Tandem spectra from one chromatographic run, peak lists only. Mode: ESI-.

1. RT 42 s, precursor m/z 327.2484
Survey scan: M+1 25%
strong (>30%): 281.2496 303.2371
medium (5-30%): 44.9988 59.0129 255.2374
weak (<5%): 259.2471 285.2205

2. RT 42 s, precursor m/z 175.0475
strong (>30%): 79.9590 80.9674
medium (5-30%): 67.0301 94.9836 103.0591 106.9805
weak (<5%): 46.9963 77.0406 101.0447 119.0503

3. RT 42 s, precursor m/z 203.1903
strong (>30%): 69.0342 79.9577 96.0439 176.0042
medium (5-30%): 68.0151 80.9649

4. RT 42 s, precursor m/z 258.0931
strong (>30%): 79.9565 80.9662 150.0915 204.0293
medium (5-30%): 59.0129 106.9819 108.0456 135.0651 189.0106
weak (<5%): 109.0691 109.9426 125.0928 217.0390 243.0582

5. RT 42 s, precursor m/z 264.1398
strong (>30%): 79.9590 80.9637 119.9752 124.0060
medium (5-30%): 41.9990 103.0577 106.9805 110.0649 150.0898 151.0192 156.0356 156.1409 170.1566 178.0572 189.0087 198.1467 200.1676 204.0313 258.2433
weak (<5%): 59.0161 61.9936 81.9530

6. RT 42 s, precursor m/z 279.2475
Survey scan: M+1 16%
strong (>30%): 59.0140 261.2216

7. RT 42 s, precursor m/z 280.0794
strong (>30%): 79.9577 80.9637 106.9790 172.0739 265.0399
medium (5-30%): 157.0519
weak (<5%): 59.0140 262.2264

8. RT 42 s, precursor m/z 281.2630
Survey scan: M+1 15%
strong (>30%): 281.2495

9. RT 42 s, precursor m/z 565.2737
strong (>30%): 521.2513 547.2348
medium (5-30%): 160.0423 161.0483 162.0593 269.1232 281.2448 283.2681 360.2103 386.1844 398.1816 399.1917 404.1939 409.1988 482.1765 493.2278
weak (<5%): 148.0395 267.1144 282.2497 359.2002 469.2240 503.2372

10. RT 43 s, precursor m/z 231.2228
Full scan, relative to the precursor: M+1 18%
strong (>30%): 46.9954 79.9565 80.9662 81.9530 97.0297 106.9775 108.0485 122.0606 123.0641 153.0239 204.0394 216.0340
medium (5-30%): 57.0008 59.0140 61.9858 85.0282 91.0533 94.0273 99.0823 101.0616 117.0547 124.0028

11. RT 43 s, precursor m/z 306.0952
strong (>30%): 277.2175
medium (5-30%): 79.9577 80.9649 106.9790 124.0060 162.0522 226.0560 242.0120
weak (<5%): 119.9782 126.0029 185.9971

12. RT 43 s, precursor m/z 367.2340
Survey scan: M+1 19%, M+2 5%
strong (>30%): 94.9809
medium (5-30%): 79.9565 80.9649 349.2030

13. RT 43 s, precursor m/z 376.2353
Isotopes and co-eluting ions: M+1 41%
strong (>30%): 367.2133
medium (5-30%): 79.9565 80.9649
weak (<5%): 124.0075

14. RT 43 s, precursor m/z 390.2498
strong (>30%): 79.9565 80.9649 136.0091
medium (5-30%): 106.9790 124.0060 165.0083 264.0890 360.2530 376.2192

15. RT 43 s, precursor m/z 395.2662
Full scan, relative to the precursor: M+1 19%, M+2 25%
strong (>30%): 80.9637 94.9809 390.2630
medium (5-30%): 79.9565 124.0107 377.2366

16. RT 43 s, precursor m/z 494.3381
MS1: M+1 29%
strong (>30%): 301.2215 395.2454
weak (<5%): 80.9637 91.0519 163.0430 240.9965 257.2236 260.0305 395.1057

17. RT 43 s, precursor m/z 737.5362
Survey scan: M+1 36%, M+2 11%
strong (>30%): 255.2328 271.2229 494.3114
medium (5-30%): 461.2732

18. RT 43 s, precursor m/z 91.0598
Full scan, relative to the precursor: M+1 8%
strong (>30%): 44.9978 59.9733 65.0397 74.9884

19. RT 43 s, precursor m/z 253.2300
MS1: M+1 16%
strong (>30%): 94.0287
medium (5-30%): 66.0352 235.2047

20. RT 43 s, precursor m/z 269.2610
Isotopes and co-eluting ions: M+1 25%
strong (>30%): 253.2141
medium (5-30%): 78.9594

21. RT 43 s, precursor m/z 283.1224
strong (>30%): 277.2176
medium (5-30%): 253.0665 256.0957
weak (<5%): 162.0522 239.1197 275.2043

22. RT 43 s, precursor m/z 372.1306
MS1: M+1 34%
strong (>30%): 79.9578 80.9649 124.0076 247.0134 264.1187 276.2007 300.2321 345.1890
medium (5-30%): 41.9981 58.0303 59.0162 91.0573 106.9805 138.0209 139.0298 140.0374 150.0227 204.0053 275.2067 283.1050 283.2611 292.0582

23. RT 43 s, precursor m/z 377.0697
strong (>30%): 177.0217 241.2191 259.0254 281.2425 349.0561
medium (5-30%): 79.9590 80.9649 91.0546 152.9944 165.0156 191.0331 205.0162 215.0293 219.0291 231.0336 243.0275 275.0179 287.0247 289.0329 301.0362 317.0259 329.0277

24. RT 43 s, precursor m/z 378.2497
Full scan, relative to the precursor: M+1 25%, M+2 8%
strong (>30%): 124.0060 242.2176
medium (5-30%): 79.9565 80.9649 81.9517 82.9585 91.0533 106.9790 119.9783 152.0052 166.0172 178.0235 241.2191 244.0276 250.0464 255.2262 260.0260 275.0272 281.2543 282.2450 293.2049 350.0571

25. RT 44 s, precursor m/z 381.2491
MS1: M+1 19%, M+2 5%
strong (>30%): 79.9578 80.9637 94.9809 124.0060 378.2227
medium (5-30%): 59.0151 61.9903 72.9963 78.9207 82.9637 91.0546 106.9819 152.9805 175.1123 195.0984 255.2419 273.1636 282.2521 301.1923 354.1365 363.2172 378.0642

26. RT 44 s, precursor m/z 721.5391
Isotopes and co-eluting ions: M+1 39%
strong (>30%): 255.2329
weak (<5%): 465.2539

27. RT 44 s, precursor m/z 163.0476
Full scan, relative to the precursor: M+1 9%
strong (>30%): 91.0573
medium (5-30%): 101.0405 117.0365

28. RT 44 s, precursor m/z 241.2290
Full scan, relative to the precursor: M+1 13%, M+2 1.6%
strong (>30%): 41.9981 97.0021 223.2042
medium (5-30%): 79.9578 84.0063 109.9986 112.9975 119.9767 129.0547 184.0017

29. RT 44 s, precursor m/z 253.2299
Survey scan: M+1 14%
strong (>30%): 59.0129 83.0507 235.2047 251.1943

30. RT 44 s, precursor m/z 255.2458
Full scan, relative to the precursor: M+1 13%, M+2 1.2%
strong (>30%): 237.2220 253.2118

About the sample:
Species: Haliotis discus hannai
Mass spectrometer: ABI Sciex 5600 TripleTOF
Method: negative ion mode, HILIC
Material: hepatopancreas
Treatment: 31 °C acute heat for 3 hours
Acclimation: 30 °C for 62 days
Sample: heat exposure: group H exposure to 31°C for 3hours; chromatography: HILIC; Acquity UPLC BEH Amide (100 x 2.1mm, 1.7µm)
Title: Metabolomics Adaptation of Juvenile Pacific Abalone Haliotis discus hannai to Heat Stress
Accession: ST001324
